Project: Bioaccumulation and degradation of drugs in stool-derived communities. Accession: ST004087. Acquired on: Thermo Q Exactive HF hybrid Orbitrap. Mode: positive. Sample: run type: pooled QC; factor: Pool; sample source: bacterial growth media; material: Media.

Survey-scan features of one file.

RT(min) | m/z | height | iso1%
2.70 | 472.240 | 7.5e5 | -
2.70 | 462.256 | 6.7e5 | -
2.70 | 671.350 | 5.7e5 | -
2.70 | 857.425 | 5.4e5 | -
2.70 | 67.291 | 5.4e5 | -
2.70 | 432.245 | 5.2e5 | -
2.70 | 199.108 | 4.8e5 | -
2.70 | 273.145 | 4.2e5 | -
2.70 | 533.293 | 3.4e5 | -
2.70 | 486.256 | 4.9e6 | 24
2.70 | 437.203 | 4.0e6 | 22
2.70 | 214.119 | 2.0e6 | -
2.70 | 278.117 | 1.6e6 | -
2.70 | 362.192 | 1.3e6 | -
2.70 | 530.294 | 7.7e5 | -
2.70 | 244.166 | 7.4e5 | -
2.70 | 418.229 | 7.0e5 | -
2.70 | 212.103 | 6.7e5 | -
2.70 | 565.261 | 6.5e5 | -
2.70 | 492.266 | 6.5e5 | -
2.70 | 572.305 | 5.9e5 | -
2.70 | 336.179 | 5.8e5 | -
2.70 | 508.239 | 5.5e5 | -
2.70 | 391.218 | 5.5e5 | -
2.70 | 344.134 | 5.3e5 | -
2.70 | 251.114 | 4.6e5 | -
2.70 | 485.272 | 4.4e5 | -
2.70 | 385.208 | 4.3e5 | -
2.70 | 367.198 | 3.7e5 | -
2.70 | 787.418 | 3.3e5 | -
2.70 | 338.146 | 3.3e5 | -
2.71 | 306.049 | 4.6e6 | 11
2.71 | 466.227 | 4.0e6 | 21
2.71 | 315.166 | 3.5e6 | 13
2.71 | 755.393 | 3.1e6 | 41
2.71 | 343.198 | 1.9e6 | -
2.71 | 84.045 | 1.7e6 | -
2.71 | 333.177 | 1.4e6 | -
2.71 | 311.124 | 1.4e6 | -
2.71 | 646.341 | 1.1e6 | -
2.71 | 373.256 | 1.1e6 | -
2.71 | 635.284 | 1.1e6 | -
2.71 | 121.063 | 8.5e5 | -
2.71 | 419.214 | 7.6e5 | -
2.71 | 360.187 | 6.4e5 | -
2.71 | 158.118 | 6.4e5 | -
2.71 | 206.102 | 6.4e5 | -
2.71 | 460.240 | 6.3e5 | -
2.71 | 419.243 | 6.3e5 | -
2.71 | 415.219 | 6.1e5 | -
2.71 | 377.203 | 5.4e5 | -
2.71 | 404.214 | 5.0e5 | -
2.71 | 478.250 | 4.7e5 | -
2.71 | 448.240 | 4.7e5 | -
2.71 | 672.354 | 4.7e5 | -
2.71 | 503.282 | 4.5e5 | -
2.71 | 504.266 | 4.2e5 | -
2.71 | 330.166 | 4.0e5 | -
2.71 | 425.107 | 3.8e5 | -
2.71 | 369.176 | 3.7e5 | -
2.71 | 148.060 | 3.6e5 | -
2.71 | 337.149 | 3.6e5 | -
2.71 | 372.188 | 3.3e5 | -
2.72 | 184.072 | 3.0e6 | -
2.72 | 348.177 | 2.9e6 | -
2.72 | 456.318 | 2.0e6 | 24
2.72 | 337.161 | 1.1e6 | -
2.72 | 288.155 | 9.0e5 | -
2.72 | 545.236 | 8.6e5 | -
2.72 | 879.456 | 8.4e5 | -
2.72 | 296.124 | 6.7e5 | -
2.72 | 529.298 | 6.6e5 | -
2.72 | 892.446 | 6.5e5 | 79
2.72 | 506.234 | 6.3e5 | -
2.72 | 665.314 | 6.1e5 | -
2.72 | 260.124 | 5.4e5 | -
2.72 | 277.159 | 4.7e5 | -
2.72 | 202.123 | 4.6e5 | -
2.72 | 339.165 | 4.5e5 | -
2.72 | 557.292 | 4.1e5 | -
2.72 | 143.082 | 4.1e5 | -
2.72 | 775.397 | 3.8e5 | -
2.72 | 393.178 | 3.8e5 | -
2.72 | 489.270 | 3.5e5 | -
2.72 | 88.076 | 3.4e5 | -
2.72 | 244.094 | 4.7e6 | -
2.72 | 265.122 | 4.7e6 | -
2.72 | 257.161 | 4.6e6 | 13
2.72 | 813.435 | 4.3e6 | 46
2.72 | 304.150 | 3.4e6 | 13
2.72 | 244.647 | 2.2e6 | 36
2.72 | 95.061 | 1.5e6 | -
2.72 | 134.081 | 1.3e6 | -
2.72 | 422.213 | 1.2e6 | 29
2.72 | 381.187 | 1.2e6 | -
2.72 | 359.193 | 1.0e6 | -
2.72 | 513.340 | 7.7e5 | -
2.72 | 421.256 | 7.7e5 | -
2.72 | 152.057 | 7.1e5 | -
2.72 | 609.228 | 6.1e5 | -
